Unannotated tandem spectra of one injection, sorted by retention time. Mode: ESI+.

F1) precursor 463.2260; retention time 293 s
Peak	mz	Relative
1	85.030	42
2	115.072	39
3	150.095	75
4	211.017	33
5	217.106	39
6	228.201	51
7	229.058	37
8	253.072	51
9	253.083	100
10	254.103	65
11	258.125	38
12	259.141	33
13	299.087	48
14	301.093	70
15	319.088	38
16	376.219	77
17	380.115	34
18	391.774	98
19	402.149	33
20	428.218	53

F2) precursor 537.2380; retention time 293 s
Peak	mz	Relative
1	127.101	40
2	207.076	39
3	228.240	55
4	243.064	38
5	249.159	33
6	265.085	35
7	289.137	37
8	351.761	64
9	368.197	47
10	400.141	35
11	407.114	34
12	408.291	40
13	410.247	36
14	424.029	40
15	426.058	53
16	437.143	70
17	440.169	77
18	445.157	100
19	465.347	40
20	479.246	37
21	481.149	37
22	502.255	36

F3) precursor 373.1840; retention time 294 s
Peak	mz	Relative
1	89.066	93
2	114.090	42
3	121.062	40
4	122.059	69
5	130.095	35
6	133.081	44
7	133.088	47
8	133.097	88
9	183.067	40
10	195.093	37
11	199.090	72
12	210.073	61
13	241.064	57
14	258.039	37
15	261.141	35
16	283.146	48
17	291.182	44
18	317.227	37
19	333.090	44
20	339.070	40
21	356.113	44
22	373.181	100

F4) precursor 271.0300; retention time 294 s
Peak	mz	Relative
1	65.043	3
2	93.033	2
3	93.040	3
4	116.110	2
5	137.024	7
6	149.025	4
7	179.035	55
8	180.040	4
9	201.052	4
10	201.060	5
11	229.051	100
12	230.055	10
13	253.051	2

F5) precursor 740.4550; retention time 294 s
Peak	mz	Relative
1	89.061	37
2	90.067	5
3	131.071	7
4	133.087	100
5	134.073	4
6	134.090	7
7	175.091	6
8	177.113	36
9	177.124	14
10	221.140	8
11	221.156	5
12	265.159	4
13	265.173	10
14	309.186	6
15	309.198	4
16	353.213	7
17	441.273	5
18	674.041	7
19	679.406	4
20	723.441	60
21	723.474	11
22	724.441	28

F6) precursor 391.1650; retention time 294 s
Peak	mz	Relative
1	95.088	28
2	105.036	28
3	147.040	23
4	157.064	37
5	158.081	44
6	161.099	22
7	168.113	34
8	173.123	22
9	181.081	43
10	191.088	29
11	227.074	72
12	253.101	48
13	254.129	27
14	266.124	39
15	284.175	31
16	288.136	22
17	302.275	24
18	303.149	35
19	330.092	37
20	347.148	32
21	373.068	22
22	391.164	100

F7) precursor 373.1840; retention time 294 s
Peak	mz	Relative
1	89.057	94
2	89.063	100
3	89.074	46
4	105.076	43
5	109.074	33
6	112.114	45
7	121.110	42
8	122.061	39
9	129.042	44
10	133.084	84
11	144.067	64
12	147.129	36
13	158.108	40
14	177.125	37
15	203.101	34
16	220.041	39
17	238.066	44
18	254.166	42
19	276.235	54
20	285.083	34
21	306.175	35
22	328.189	36

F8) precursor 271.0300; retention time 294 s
Peak	mz	Relative
1	93.031	4
2	121.028	2
3	137.022	8
4	173.062	3
5	179.034	43
6	180.040	4
7	201.050	4
8	201.063	4
9	215.072	3
10	229.050	100
11	230.051	6
12	243.073	5

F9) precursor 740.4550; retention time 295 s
Peak	mz	Relative
1	87.047	4
2	89.061	46
3	131.072	4
4	133.086	100
5	175.097	4
6	177.112	48
7	205.150	3
8	219.127	6
9	221.133	9
10	265.162	4
11	309.193	7
12	309.216	5
13	353.225	3
14	397.241	4
15	415.211	3
16	416.219	3
17	441.274	3
18	529.338	3
19	601.246	3
20	679.414	3
21	723.441	49
22	724.440	20

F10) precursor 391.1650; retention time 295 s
Peak	mz	Relative
1	85.032	45
2	133.087	63
3	137.100	43
4	154.908	46
5	155.009	70
6	169.127	51
7	186.018	100
8	195.157	45
9	220.138	42
10	236.082	46
11	250.082	45
12	259.029	73
13	260.025	45
14	279.139	61
15	292.077	54
16	292.095	49
17	309.144	43
18	310.115	69
19	316.180	88
20	320.190	87
21	333.043	48
22	350.154	82

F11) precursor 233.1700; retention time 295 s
Peak	mz	Relative
1	69.045	68
2	151.123	100
3	152.126	6

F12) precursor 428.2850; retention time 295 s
Peak	mz	Relative
1	100.113	9
2	114.092	100
3	138.129	3
4	166.117	3
5	166.127	8
6	182.154	5
7	184.139	4
8	210.150	50
9	213.074	4
10	227.170	4
11	228.159	8
12	245.190	13
13	245.207	4
14	249.195	3
15	265.230	4
16	266.213	31
17	267.213	4
18	283.241	5
19	284.216	5
20	393.270	4
21	393.283	3
22	410.305	11

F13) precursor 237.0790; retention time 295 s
Peak	mz	Relative
1	92.967	19
2	93.072	20
3	94.037	19
4	96.043	37
5	96.048	100
6	98.096	25
7	108.053	26
8	109.080	28
9	123.013	21
10	125.098	22
11	138.036	35
12	149.099	19
13	150.964	24
14	152.058	29
15	156.080	49
16	167.079	35
17	174.131	32
18	181.100	43
19	191.124	21
20	208.114	20
21	210.132	53
22	223.074	20

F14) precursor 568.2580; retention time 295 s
Peak	mz	Relative
1	72.084	7
2	184.073	14
3	193.120	5
4	241.168	5
5	377.156	26
6	394.192	4
7	395.167	12
8	409.149	7
9	437.182	17
10	439.127	8
11	455.184	21
12	455.202	28
13	456.199	5
14	480.251	5
15	508.249	100
16	509.251	14
17	509.267	11
18	519.277	7
19	551.208	6

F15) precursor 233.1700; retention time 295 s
Peak	mz	Relative
1	69.045	80
2	83.089	3
3	151.123	100
4	152.130	6

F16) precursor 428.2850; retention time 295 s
Peak	mz	Relative
1	83.086	11
2	100.113	13
3	114.089	79
4	114.096	43
5	121.100	13
6	138.137	11
7	166.121	23
8	166.128	12
9	167.124	17
10	184.138	10
11	210.148	100
12	210.161	15
13	227.173	24
14	228.161	17
15	245.190	29
16	265.228	35
17	266.211	76
18	266.226	17
19	283.246	35
20	327.234	10
21	393.278	17
22	410.296	30

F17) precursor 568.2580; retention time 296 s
Peak	mz	Relative
1	184.074	11
2	252.090	5
3	369.187	5
4	377.161	15
5	378.170	9
6	394.176	5
7	394.204	6
8	395.206	6
9	437.182	5
10	455.182	15
11	455.198	5
12	508.254	100
13	509.255	23

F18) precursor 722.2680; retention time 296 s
Peak	mz	Relative
1	133.084	10
2	133.091	10
3	177.116	4
4	269.093	100
5	270.095	19
6	352.132	5
7	423.166	7
8	441.171	12
9	441.185	12
10	449.154	4
11	458.193	4
12	468.178	3
13	486.187	9
14	486.207	17
15	487.204	8
16	522.217	3
17	532.182	9
18	550.203	7
19	660.575	4
20	686.264	3
21	704.273	8
22	705.267	9

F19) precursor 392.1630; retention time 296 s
Peak	mz	Relative
1	112.112	35
2	116.063	35
3	119.086	53
4	126.126	46
5	133.088	53
6	137.098	35
7	155.131	37
8	156.025	47
9	167.110	54
10	175.089	48
11	178.126	48
12	182.078	43
13	232.144	74
14	247.053	43
15	264.076	56
16	269.101	52
17	273.101	100
18	287.209	38
19	311.142	36
20	318.153	37
21	333.138	95
22	336.071	51

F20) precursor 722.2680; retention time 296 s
Peak	mz	Relative
1	133.088	6
2	173.105	5
3	237.098	7
4	251.083	8
5	269.092	100
6	270.094	9
7	352.130	5
8	381.174	7
9	423.168	8
10	440.194	6
11	449.150	8
12	458.216	8
13	486.203	29
14	487.192	7
15	503.220	6
16	532.190	6
17	533.178	5
18	550.198	10
19	621.943	7
20	646.023	6
21	687.250	6
22	705.264	9

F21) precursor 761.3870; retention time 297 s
Peak	mz	Relative
1	187.095	2
2	338.152	2
3	371.045	2
4	394.052	3
5	424.864	2
6	462.191	2
7	528.710	2
8	532.669	2
9	549.799	2
10	598.782	2
11	613.970	4
12	643.437	2
13	667.873	5
14	680.220	2
15	684.286	2
16	694.071	3
17	722.722	3
18	730.678	2
19	732.517	2
20	743.723	2
21	744.385	3
22	761.397	100

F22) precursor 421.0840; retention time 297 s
Peak	mz	Relative
1	149.021	19
2	149.028	35
3	150.025	3
4	156.112	2
5	169.049	3
6	170.997	3
7	171.009	9
8	172.009	2
9	179.036	2
10	207.066	64
11	208.074	7
12	229.047	100
13	230.050	6
14	230.063	2
15	273.094	2
16	305.104	4
17	317.070	4
18	363.066	7
19	363.090	2
20	375.233	2
21	378.177	2

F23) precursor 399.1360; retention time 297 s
Peak	mz	Relative
1	89.064	24
2	97.107	20
3	121.035	41
4	139.036	21
5	149.021	100
6	149.031	55
7	169.046	26
8	175.122	17
9	188.081	26
10	195.065	25
11	196.104	21
12	207.066	52
13	254.029	19
14	283.053	29
15	283.069	33
16	285.154	26
17	318.058	18
18	339.161	26
19	353.192	18
20	358.140	21
21	364.057	21
22	399.130	26

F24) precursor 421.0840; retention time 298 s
Peak	mz	Relative
1	121.035	3
2	123.120	3
3	149.024	57
4	171.008	9
5	207.066	79
6	208.061	3
7	208.074	5
8	215.054	9
9	224.157	3
10	229.048	100
11	230.061	10
12	272.237	3
13	288.218	3
14	305.105	14
15	310.983	5
16	317.076	2
17	331.112	3
18	340.129	3
19	364.074	3
20	364.252	3
21	375.219	3
22	404.145	3

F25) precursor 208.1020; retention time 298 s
Peak	mz	Relative
1	84.960	100
2	119.084	2
3	121.100	4
4	122.035	2
5	126.056	85
6	126.065	12
7	153.076	2
8	193.076	3
9	193.090	2
10	194.104	2

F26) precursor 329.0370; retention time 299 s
Peak	mz	Relative
1	134.039	6
2	227.077	8
3	230.059	70
4	231.056	7
5	241.042	7
6	241.056	17
7	242.052	6
8	255.029	6
9	255.062	6
10	257.079	8
11	258.054	62
12	259.063	8
13	269.047	100
14	270.049	9
15	271.036	7
16	273.077	35
17	286.044	22
18	286.060	14
19	297.044	12
20	301.071	54
21	302.064	7
22	314.044	75

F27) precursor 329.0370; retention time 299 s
Peak	mz	Relative
1	217.049	7
2	230.057	46
3	231.064	9
4	241.050	10
5	242.052	6
6	247.143	5
7	255.067	8
8	257.080	7
9	258.055	41
10	269.045	100
11	270.046	10
12	270.060	5
13	271.026	7
14	273.075	27
15	273.092	9
16	274.083	9
17	286.048	28
18	298.045	6
19	301.073	60
20	312.067	5
21	314.047	49
22	315.050	7

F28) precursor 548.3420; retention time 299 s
Peak	mz	Relative
1	89.060	29
2	131.067	8
3	133.087	100
4	143.106	6
5	143.118	4
6	144.115	5
7	177.115	33
8	187.144	7
9	195.125	7
10	239.169	5
11	283.177	6
12	310.174	4
13	361.031	5
14	387.191	5
15	390.265	5
16	399.277	5
17	435.332	8
18	487.222	4
19	514.329	5
20	531.196	5
21	531.327	21
22	531.352	15

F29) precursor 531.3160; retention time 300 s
Peak	mz	Relative
1	87.042	3
2	87.049	4
3	89.062	45
4	99.078	5
5	99.083	3
6	131.068	6
7	131.076	3
8	133.086	100
9	143.104	3
10	151.100	4
11	177.112	10
12	177.120	13
13	197.137	4
14	222.144	3
15	239.153	5
16	240.162	3
17	251.154	3
18	283.186	6
19	293.195	3
20	312.222	3
21	455.048	3
22	491.737	4

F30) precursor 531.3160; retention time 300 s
Peak	mz	Relative
1	81.066	9
2	87.047	5
3	89.061	52
4	114.096	6
5	133.087	100
6	143.104	8
7	143.114	15
8	144.111	6
9	177.117	18
10	187.128	6
11	187.139	7
12	195.127	8
13	208.062	6
14	221.137	8
15	221.149	15
16	239.144	8
17	308.126	6
18	361.159	6
19	378.680	7
20	433.252	6
21	434.131	9
22	514.130	17

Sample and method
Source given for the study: cover crops
Study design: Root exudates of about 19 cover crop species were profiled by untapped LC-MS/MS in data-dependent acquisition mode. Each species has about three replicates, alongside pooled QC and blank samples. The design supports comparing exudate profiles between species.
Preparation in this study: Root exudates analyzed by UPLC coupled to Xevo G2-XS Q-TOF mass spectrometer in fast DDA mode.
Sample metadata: material: root exudate
Dataset: CoverCrop RootExudates LCMS/MS DDA
Accession: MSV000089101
